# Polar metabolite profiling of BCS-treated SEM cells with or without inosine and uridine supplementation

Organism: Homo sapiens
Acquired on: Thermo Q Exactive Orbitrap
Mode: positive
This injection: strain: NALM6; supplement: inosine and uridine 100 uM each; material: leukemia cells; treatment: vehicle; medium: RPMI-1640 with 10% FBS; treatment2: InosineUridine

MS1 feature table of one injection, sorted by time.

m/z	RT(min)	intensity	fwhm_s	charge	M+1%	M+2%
354.227	1.31	5.9e4	30	-	-	-
306.300	1.31	5.8e4	12	-	-	-
784.584	1.31	5.3e4	7	-	-	-
293.195	1.33	7.3e4	74	-	-	-
319.284	1.33	7.0e4	81	-	-	-
302.243	1.33	6.6e4	20	-	-	-
237.169	1.35	8.1e4	92	-	-	-
299.258	1.35	7.2e4	84	-	-	-
152.071	1.35	6.7e4	80	-	-	-
138.055	1.37	8.4e4	94	-	-	-
415.211	1.37	5.2e4	18	-	-	-
115.075	1.39	6.5e4	87	-	-	-
135.102	1.41	9.7e4	93	-	-	-
476.306	1.41	7.2e4	34	-	-	-
174.112	1.41	5.3e4	8	-	-	-
295.211	1.43	1.5e5	93	-	-	-
300.201	1.43	1.4e5	90	-	-	-
344.227	1.43	1.2e5	48	-	-	-
172.116	1.43	6.8e4	43	-	-	-
101.060	1.43	6.6e4	74	-	-	-
445.335	1.43	5.9e4	17	-	-	-
141.066	1.43	5.1e4	18	-	-	-
256.175	1.45	1.2e5	91	-	-	-
227.128	1.45	8.2e4	94	-	-	-
240.152	1.45	6.6e4	68	-	-	-
403.232	1.45	6.4e4	65	-	-	-
477.368	1.45	5.8e4	14	-	-	-
300.216	1.45	5.6e4	10	-	-	-
274.165	1.45	5.2e4	10	-	-	-
152.034	1.47	9.7e4	83	-	-	-
184.133	1.47	7.7e4	88	-	-	-
518.258	1.47	5.7e4	8	-	-	-
194.154	1.47	5.7e4	11	-	-	-
343.154	1.47	5.3e4	17	-	-	-
763.598	1.47	5.0e4	8	-	-	-
468.389	1.49	8.6e4	93	-	-	-
200.201	1.49	5.7e4	19	-	-	-
89.060	1.49	5.7e4	50	-	-	-
165.091	1.51	8.3e4	80	-	-	-
285.206	1.51	6.2e4	69	-	-	-
191.164	1.51	6.2e4	28	-	-	-
186.112	1.51	5.8e4	6	-	-	-
283.175	1.53	1.0e5	84	-	-	-
216.159	1.53	8.7e4	90	-	-	-
312.253	1.53	6.1e4	20	-	-	-
211.133	1.53	5.8e4	75	-	-	-
75.055	1.53	5.3e4	14	-	-	-
165.018	1.55	6.7e4	47	-	-	-
329.153	1.55	6.3e4	8	-	-	-
211.079	1.55	6.2e4	10	-	-	-
214.144	1.55	5.3e4	38	-	-	-
151.112	1.55	5.3e4	24	-	-	-
228.159	1.57	6.5e4	47	-	-	-
196.126	1.57	5.7e4	30	-	-	-
224.164	1.57	5.5e4	28	-	-	-
522.252	1.59	7.9e4	93	-	-	-
277.179	1.59	5.2e4	14	-	-	-
537.167	1.59	5.0e4	13	-	-	-
85.076	1.61	7.5e5	7	-	-	-
98.071	1.61	3.2e5	6	-	-	-
101.071	1.61	1.4e5	8	-	-	-
140.082	1.61	9.3e4	77	-	-	-
445.978	1.61	7.7e4	91	-	-	-
651.471	1.61	5.3e4	10	-	-	-
448.363	1.61	5.1e4	8	-	-	-
647.400	1.63	9.7e4	10	-	-	-
160.097	1.63	5.8e4	47	-	-	-
71.939	1.65	8.3e5	29	-	-	-
280.100	1.65	1.1e5	88	-	-	-
169.086	1.65	9.1e4	94	-	-	-
188.128	1.65	9.0e4	88	-	-	-
796.540	1.67	6.4e4	49	-	-	-
186.222	1.67	6.1e4	18	-	-	-
440.943	1.67	5.7e4	37	-	-	-
195.123	1.69	6.0e5	94	-	-	-
533.388	1.69	8.4e4	92	-	-	-
270.115	1.69	6.8e4	12	-	-	-
343.187	1.69	6.6e4	54	-	-	-
117.102	1.69	5.9e4	8	-	-	-
229.143	1.69	5.5e4	11	-	-	-
384.295	1.71	1.1e5	79	-	-	-
156.081	1.71	7.0e4	17	-	-	-
297.242	1.71	6.6e4	18	-	-	-
88.112	1.73	8.6e4	98	-	-	-
766.562	1.75	2.7e5	5	-	-	-
131.162	1.77	1.6e5	67	-	-	-
87.398	1.81	4.5e5	6	-	-	-
885.366	1.82	6.4e5	10	-	-	-
339.289	1.82	5.4e5	15	-	-	-
838.557	1.82	5.4e5	19	1	69	-
627.076	1.82	4.9e5	5	-	-	-
674.285	1.84	7.9e5	14	-	-	-
836.543	1.84	6.9e5	21	-	-	-
603.534	1.84	5.1e5	14	-	-	-
560.035	1.84	5.0e5	10	-	-	-
939.595	1.86	9.4e5	17	2	84	-
633.077	1.86	8.2e5	15	3	74	-
540.346	1.86	7.4e5	6	-	-	-
756.498	1.86	7.3e5	14	-	-	-
604.062	1.86	6.8e5	8	-	-	-
520.340	1.86	6.7e5	10	-	-	-
902.394	1.86	6.2e5	10	-	-	-
579.039	1.86	6.1e5	12	-	-	-
676.301	1.86	5.8e5	9	-	-	-
549.689	1.86	5.7e5	6	-	-	-
84.507	1.86	5.1e5	28	-	-	-
888.570	1.86	5.1e5	12	-	-	-
880.587	1.86	4.7e5	14	-	-	-
812.543	1.86	4.6e5	12	-	-	-
658.291	1.86	4.6e5	7	-	-	-
854.573	1.86	4.4e5	8	-	-	-
776.552	1.86	3.9e5	7	-	-	-
554.034	1.86	3.8e5	7	-	-	-
625.394	1.88	9.8e5	21	-	-	-
748.525	1.88	9.5e5	28	1	54	-
843.545	1.88	9.4e5	28	2	111	-
639.410	1.88	8.9e5	19	-	-	-
775.602	1.88	8.7e5	33	-	-	-
661.925	1.88	7.8e5	21	2	97	-
792.553	1.88	7.8e5	33	-	-	-
792.590	1.88	7.2e5	24	1	78	-
837.524	1.88	6.8e5	17	2	101	-
617.397	1.88	6.7e5	13	-	-	-
515.006	1.88	6.2e5	11	-	-	-
583.051	1.88	6.0e5	21	3	77	-
866.562	1.88	5.5e5	13	-	-	-
612.736	1.88	5.1e5	8	-	-	-
961.608	1.88	4.6e5	13	-	-	-
584.372	1.88	4.6e5	6	3	107	-
765.497	1.88	4.5e5	7	-	-	-
84.831	1.88	4.3e5	10	-	-	-
627.411	1.88	4.2e5	8	-	-	-
593.715	1.88	4.1e5	10	-	-	-
79.940	1.88	3.9e5	10	-	-	-
84.887	1.88	3.4e5	6	-	-	-
838.625	1.88	3.3e5	6	-	-	-
597.727	1.90	8.6e5	10	-	-	-
766.571	1.90	8.1e5	32	-	-	-
87.623	1.90	7.7e5	29	-	-	-
802.512	1.90	7.6e5	23	-	-	-
645.428	1.90	6.9e5	14	2	62	-
565.374	1.90	6.6e5	11	-	-	-
84.285	1.90	6.6e5	23	-	-	-
577.518	1.90	6.5e5	20	-	-	-
569.695	1.90	6.1e5	10	3	130	-
87.511	1.90	6.1e5	20	-	-	-
725.530	1.90	6.1e5	36	1	64	-
814.557	1.90	5.6e5	25	-	-	-
676.769	1.90	5.0e5	9	-	-	-
82.386	1.90	4.5e5	13	-	-	-
457.303	1.92	8.4e5	25	-	-	-
772.491	1.92	8.2e5	7	-	-	-
845.522	1.92	6.7e5	17	2	89	-
859.540	1.92	6.2e5	9	2	71	-
550.024	1.92	5.3e5	9	-	-	-
476.314	1.92	5.3e5	9	-	-	-
705.525	1.92	5.1e5	23	-	-	-
789.546	1.92	4.9e5	14	-	-	-
526.005	1.92	4.9e5	8	-	-	-
833.590	1.92	4.2e5	11	-	-	-
498.327	1.92	4.1e5	8	-	-	-
87.277	1.92	3.8e5	9	-	-	-
299.161	1.94	9.7e5	17	-	-	-
887.568	1.94	9.5e5	16	-	-	-
823.511	1.94	9.3e5	13	2	84	-
698.956	1.94	9.2e5	16	-	-	-
822.538	1.94	9.1e5	20	-	-	-
658.473	1.94	8.9e5	17	-	-	-
625.896	1.94	8.7e5	14	-	-	-
846.539	1.94	8.1e5	17	-	-	-
862.534	1.94	7.8e5	11	-	-	-
555.020	1.94	7.3e5	13	-	-	-
882.604	1.94	7.2e5	15	-	-	-
312.326	1.94	7.1e5	26	-	-	-
875.061	1.94	6.8e5	15	-	-	-
587.889	1.94	6.6e5	26	-	-	-
890.566	1.94	6.5e5	18	-	-	-
568.710	1.94	6.2e5	11	-	-	-
612.401	1.94	6.0e5	11	-	-	-
540.680	1.94	5.2e5	8	-	-	-
530.351	1.94	5.2e5	13	-	-	-
599.046	1.94	4.2e5	11	-	-	-
578.382	1.96	8.8e5	29	2	57	-
692.556	1.96	7.0e5	31	-	-	-
440.285	1.96	7.0e5	7	-	-	-
470.332	1.96	6.7e5	26	-	-	-
702.564	1.96	6.3e5	16	-	-	-
748.577	1.96	6.2e5	26	-	-	-
642.404	1.96	6.1e5	16	-	-	-
742.571	1.96	6.0e5	11	-	-	-
581.369	1.96	6.0e5	11	-	-	-
538.520	1.96	5.2e5	17	-	-	-
690.540	1.96	5.2e5	17	-	-	-
81.505	1.96	5.0e5	15	-	-	-
791.622	1.96	4.8e5	20	-	-	-
820.620	1.96	4.6e5	10	-	-	-
832.587	1.98	8.6e5	18	-	-	-
836.613	1.98	7.7e5	24	-	-	-
780.551	1.98	5.7e5	22	-	-	-
798.633	1.98	5.5e5	22	-	-	-
